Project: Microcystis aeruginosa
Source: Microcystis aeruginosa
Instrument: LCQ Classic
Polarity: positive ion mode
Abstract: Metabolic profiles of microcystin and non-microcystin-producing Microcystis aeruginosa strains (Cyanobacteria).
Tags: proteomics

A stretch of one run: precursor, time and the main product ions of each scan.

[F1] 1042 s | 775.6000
1. 497.1798|100
2. 519.0840|13
3. 498.0980|11
4. 658.8560|8
5. 717.0426|5
6. 533.8962|4
7. 662.5652|4

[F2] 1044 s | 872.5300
1. 593.1768|100
2. 594.2073|37
3. 533.2905|31
4. 534.2310|13
5. 592.1833|8
6. 560.9763|2
7. 595.1365|2
8. 535.2876|1

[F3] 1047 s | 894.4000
1. 539.1829|100
2. 614.9585|84
3. 540.2002|32
4. 616.0251|21
5. 614.0336|13
6. 582.6002|4

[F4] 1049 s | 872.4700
1. 593.1847|100
2. 594.2288|41
3. 533.1829|29
4. 534.1726|17
5. 592.2372|10
6. 535.2578|2
7. 595.0017|2
8. 560.9103|2

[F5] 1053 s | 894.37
1. 539.2107|100
2. 614.9202|98
3. 540.1985|26
4. 615.9719|17
5. 614.0063|10
6. 582.6489|5
7. 612.9703|3
8. 571.2380|2
9. 574.6941|2
10. 538.0416|2
11. 611.3674|1
12. 541.7875|1
13. 756.8678|1
14. 849.0129|1
15. 580.8521|1
16. 621.8162|1

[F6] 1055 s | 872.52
1. 593.1710|100
2. 594.2007|38
3. 533.1967|22
4. 534.1779|14
5. 592.1982|10
6. 595.1501|2
7. 562.2152|1

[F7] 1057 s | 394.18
1. 376.8906|100
2. 308.0347|14
3. 375.0720|7
4. 332.6727|6
5. 195.0481|5
6. 376.1595|4

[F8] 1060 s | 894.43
1. 539.1809|100
2. 614.9753|79
3. 540.2640|27
4. 616.0005|14
5. 614.0898|8
6. 850.3892|4
7. 582.6467|3
8. 570.1656|2
9. 570.9998|2
10. 584.2866|2
11. 595.9846|1

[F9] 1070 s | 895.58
1. 615.0630|100
2. 615.9517|96
3. 540.2440|72
4. 539.3175|56
5. 541.2317|31
6. 583.0760|17
7. 614.3840|15
8. 617.0339|14
9. 549.1040|8
10. 584.6377|7
11. 893.3490|7
12. 568.6567|4
13. 758.7399|4
14. 542.9384|4
15. 521.4138|3
16. 850.5232|3
17. 601.6018|2
18. 817.1895|2
19. 576.4645|2
20. 767.1327|2
21. 567.3051|2
22. 542.1219|2
23. 645.1914|1

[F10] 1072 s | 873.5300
1. 594.1490|100
2. 593.1750|51
3. 595.1974|30
4. 534.2191|28
5. 533.1729|17
6. 535.2432|12
7. 592.2546|6
8. 532.1003|2
9. 840.0380|1
10. 521.3726|1
11. 461.0947|1
12. 596.3086|1
13. 548.1426|1

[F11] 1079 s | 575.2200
1. 466.3600|100
2. 467.4897|18
3. 375.6871|15
4. 506.9512|14
5. 344.6508|9
6. 483.7571|7
7. 425.7554|5
8. 212.8171|3
9. 497.8618|2
10. 464.7059|1
11. 465.3320|1
12. 362.7148|1

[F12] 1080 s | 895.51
1. 540.1979|100
2. 615.9658|99
3. 539.2670|75
4. 615.0491|74
5. 616.9238|20
6. 541.2448|14
7. 582.9204|8
8. 614.0520|8
9. 583.8882|4
10. 582.1207|3
11. 543.0283|2
12. 569.9998|2
13. 538.0789|2
14. 577.8430|1

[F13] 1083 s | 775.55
1. 497.2037|100
2. 519.1642|27
3. 498.1719|10
4. 536.3009|3
5. 475.2202|2
6. 312.7015|2
7. 528.3965|2

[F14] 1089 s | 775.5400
1. 497.1946|100
2. 519.1584|24
3. 498.3716|6
4. 537.2854|2

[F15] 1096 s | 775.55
1. 497.2281|100
2. 519.2256|31
3. 498.1837|9
4. 536.3430|3
5. 626.4855|2
6. 614.1169|2

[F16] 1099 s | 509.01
1. 400.4548|100
2. 398.4286|38
3. 309.8063|13
4. 307.7769|10
5. 417.7547|10
6. 343.8615|4
7. 416.8113|4
8. 344.7321|3
9. 358.0270|2
10. 308.8452|2
11. 397.3201|1

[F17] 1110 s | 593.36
1. 533.2064|100
2. 534.1702|39
3. 514.8147|4
4. 575.3040|3
5. 463.1180|3
6. 578.1149|2
7. 574.5767|2
8. 487.9315|1
9. 547.1947|1
10. 447.4304|1
11. 576.0619|1
12. 460.8940|1
13. 499.4763|1

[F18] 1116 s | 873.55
1. 594.1960|100
2. 593.1854|76
3. 534.2036|28
4. 533.2339|20
5. 595.1982|19
6. 535.2268|12
7. 592.1296|4
8. 562.2075|1

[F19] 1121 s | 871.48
1. 593.1619|100
2. 533.2217|44
3. 592.2129|15
4. 594.1667|12
5. 534.2651|5
6. 548.1091|2
7. 520.1067|1
8. 591.2799|1
9. 519.2429|1

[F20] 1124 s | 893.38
1. 539.1860|100
2. 614.9634|48
3. 614.0508|11
4. 582.8198|3
5. 538.2900|2
6. 570.0894|1
7. 581.9983|1

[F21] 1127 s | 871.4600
1. 593.1738|100
2. 533.2501|42
3. 592.2130|16
4. 594.1914|10
5. 534.2253|3
6. 561.2090|2
7. 520.2458|2
8. 591.3269|1
9. 519.2015|1

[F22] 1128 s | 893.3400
1. 539.1685|100
2. 614.9828|51
3. 614.0518|13
4. 570.0491|4
5. 582.5770|3
6. 538.3989|2

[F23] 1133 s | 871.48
1. 593.1775|100
2. 533.2183|41
3. 592.1724|16
4. 594.2329|9
5. 534.2371|4
6. 561.2220|2
7. 548.0857|2
8. 519.1116|1
9. 520.1216|1

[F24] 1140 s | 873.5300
1. 594.1963|100
2. 593.2222|60
3. 534.2578|31
4. 595.2195|21
5. 533.2737|19
6. 535.2224|6
7. 871.7283|5
8. 592.2811|5

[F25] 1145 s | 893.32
1. 539.2061|100
2. 614.9861|47
3. 614.1550|12
4. 570.0010|2
5. 582.7185|1
6. 542.0408|1

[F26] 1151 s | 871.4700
1. 593.1774|100
2. 533.2288|43
3. 592.1761|17
4. 594.2427|11
5. 534.1880|4
6. 520.1427|1
7. 561.1439|1
8. 519.4062|1
9. 548.1058|1

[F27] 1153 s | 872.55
1. 593.2000|100
2. 533.2592|36
3. 594.2178|34
4. 592.2175|12
5. 534.3008|10
6. 561.2385|2

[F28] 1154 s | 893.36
1. 539.1714|100
2. 614.9283|45
3. 614.0975|13
4. 582.6484|7
5. 817.2100|2
6. 580.9996|2
7. 569.9965|1
8. 615.9729|1

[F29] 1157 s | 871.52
1. 593.2042|100
2. 533.2229|48
3. 594.1805|17
4. 592.2466|17
5. 534.2908|7
6. 561.1130|2
7. 520.1927|1

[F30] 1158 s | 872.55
1. 593.2104|100
2. 533.2509|32
3. 594.2122|30
4. 592.2482|13
5. 534.2599|12
6. 561.2073|1

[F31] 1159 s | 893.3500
1. 539.1682|100
2. 614.9788|47
3. 614.1616|12
4. 582.5059|6
5. 570.1790|2

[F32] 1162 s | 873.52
1. 594.1970|100
2. 593.2690|63
3. 534.2468|33
4. 595.1785|21
5. 533.2583|18
6. 535.1777|6
7. 592.1639|6
8. 561.1896|1
9. 562.3118|1

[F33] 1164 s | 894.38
1. 539.2156|100
2. 614.9868|84
3. 540.2080|31
4. 616.0374|23
5. 614.0371|14
6. 582.7211|5
7. 583.6311|2
8. 581.7385|1

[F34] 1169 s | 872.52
1. 593.1758|100
2. 533.2380|35
3. 594.2200|32
4. 534.2439|13
5. 592.2445|12
6. 561.2341|2

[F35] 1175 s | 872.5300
1. 593.2009|100
2. 594.2225|35
3. 533.2095|30
4. 534.2561|13
5. 592.2534|12
6. 561.1575|1

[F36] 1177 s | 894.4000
1. 539.2294|100
2. 614.9760|99
3. 540.1677|31
4. 615.9829|19
5. 614.1211|18
6. 582.6879|3
7. 569.7488|3
8. 621.7214|1
9. 621.0623|1
10. 649.5835|1
11. 861.3967|1

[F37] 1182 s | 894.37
1. 539.2024|100
2. 615.0038|96
3. 540.2047|34
4. 615.9453|20
5. 614.0740|18
6. 582.6094|6
7. 538.5302|3
8. 570.0334|1
9. 818.3547|1
10. 571.3301|1

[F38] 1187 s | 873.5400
1. 594.2083|100
2. 593.2283|62
3. 534.2524|29
4. 595.2336|19
5. 533.2776|17
6. 535.2728|7
7. 592.2859|6
8. 562.3181|2

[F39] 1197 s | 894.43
1. 539.2129|100
2. 614.9875|88
3. 540.1814|38
4. 613.9744|18
5. 615.9285|15
6. 583.2095|8
7. 538.5790|3
8. 582.5052|3
9. 722.0483|2
10. 750.5082|1
11. 543.0864|1
12. 570.2384|1
13. 541.9873|1

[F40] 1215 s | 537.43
1. 445.0949|100
2. 444.1238|84
3. 521.2778|11
4. 326.0519|10
5. 400.4788|5
6. 276.8777|5
7. 412.2467|5
8. 338.0959|4
9. 268.0819|4
10. 360.1508|4
11. 467.1663|4
12. 293.9766|4
13. 522.1721|4
14. 280.7905|3
15. 399.8640|3
16. 356.7729|3
17. 280.0137|3
18. 456.2188|3
19. 330.2131|3
20. 344.1509|3
21. 398.9694|3
22. 253.9650|2
23. 425.2859|2
24. 221.9197|2
25. 218.7449|2
26. 241.1074|2
27. 319.0338|2
28. 355.3465|2

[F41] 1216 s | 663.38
1. 607.0115|100
2. 551.0879|85
3. 495.2195|12
4. 550.4009|5
5. 438.8662|3
6. 515.8843|3
7. 526.0042|2

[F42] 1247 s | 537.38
1. 444.1486|100
2. 445.1810|59
3. 253.9908|11
4. 417.3452|9
5. 521.2931|9
6. 307.0599|8
7. 429.9755|7
8. 359.8883|7
9. 356.8198|7
10. 495.2939|7
11. 326.1021|7
12. 301.2189|6
13. 416.3882|6
14. 331.2283|6
15. 342.9304|6
16. 329.3528|6
17. 417.9490|6
18. 346.2024|5
19. 321.3285|5
20. 308.1347|5
21. 236.1024|4
22. 478.9307|4
23. 181.1799|4
24. 323.1757|4
25. 334.9731|4
26. 322.1469|3
27. 221.1792|3
28. 409.9639|3

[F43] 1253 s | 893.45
1. 539.1790|100
2. 615.0471|71
3. 614.0493|19
4. 540.1007|15
5. 570.0168|8
6. 615.9585|5
7. 860.3479|4
8. 718.9613|2
9. 556.7500|2
10. 875.5161|1
11. 818.5430|1
12. 575.4829|1
13. 828.5269|1

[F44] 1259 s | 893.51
1. 539.1926|100
2. 614.9845|63
3. 614.0737|12
4. 540.3059|11
5. 615.9885|10
6. 582.6910|3
7. 613.1268|2
8. 493.9536|2
9. 875.2771|2
10. 724.0120|2
11. 578.1636|2
12. 570.3354|1
13. 572.3157|1
14. 649.6890|1
15. 635.1309|1

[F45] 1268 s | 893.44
1. 539.1692|100
2. 614.9141|74
3. 613.9299|15
4. 540.1953|10
5. 583.0310|10
6. 616.1367|6
7. 570.0063|3
8. 613.2371|3
9. 581.2107|2
10. 538.5623|2
11. 495.8521|2
12. 574.2028|1
13. 578.6638|1
14. 561.0748|1
15. 413.2283|1

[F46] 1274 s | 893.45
1. 539.1929|100
2. 614.9954|83
3. 614.0449|13
4. 582.5028|8
5. 569.9817|7
6. 616.0973|5
7. 540.3398|4
8. 537.9829|2
9. 583.2534|2
10. 576.9596|2
11. 578.0038|2
12. 610.0029|2
13. 874.9437|1
14. 579.5560|1
15. 576.0830|1
16. 581.2522|1

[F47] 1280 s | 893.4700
1. 539.1890|100
2. 614.9519|56
3. 613.9768|14
4. 540.2689|10
5. 616.0725|9
6. 570.0144|5
7. 582.1646|2
8. 571.1838|2
9. 578.6548|2
10. 617.6237|1
11. 538.4426|1
12. 583.0513|1

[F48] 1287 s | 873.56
1. 594.1804|100
2. 593.2205|53
3. 595.2100|20
4. 534.1519|3
5. 533.1498|2
6. 535.1750|1
7. 592.3020|1

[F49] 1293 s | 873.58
1. 594.1982|100
2. 593.2727|55
3. 595.1575|22
4. 592.6179|3
5. 533.0994|3
6. 534.2156|2
7. 535.1267|1

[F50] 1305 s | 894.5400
1. 614.9614|100
2. 539.2139|73
3. 540.2161|32
4. 616.0291|27
5. 613.9106|11
6. 583.0532|4
7. 583.8158|3
8. 817.1605|2
9. 538.1030|2
10. 541.2234|2
11. 579.5647|1
12. 570.1237|1
13. 618.2776|1
14. 891.9604|1

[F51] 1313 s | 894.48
1. 614.9971|100
2. 539.2146|87
3. 540.2360|34
4. 615.9817|30
5. 614.0925|24
6. 582.6912|5
7. 583.8656|2
8. 541.8040|2
9. 570.1659|1
10. 792.4520|1
11. 538.2546|1
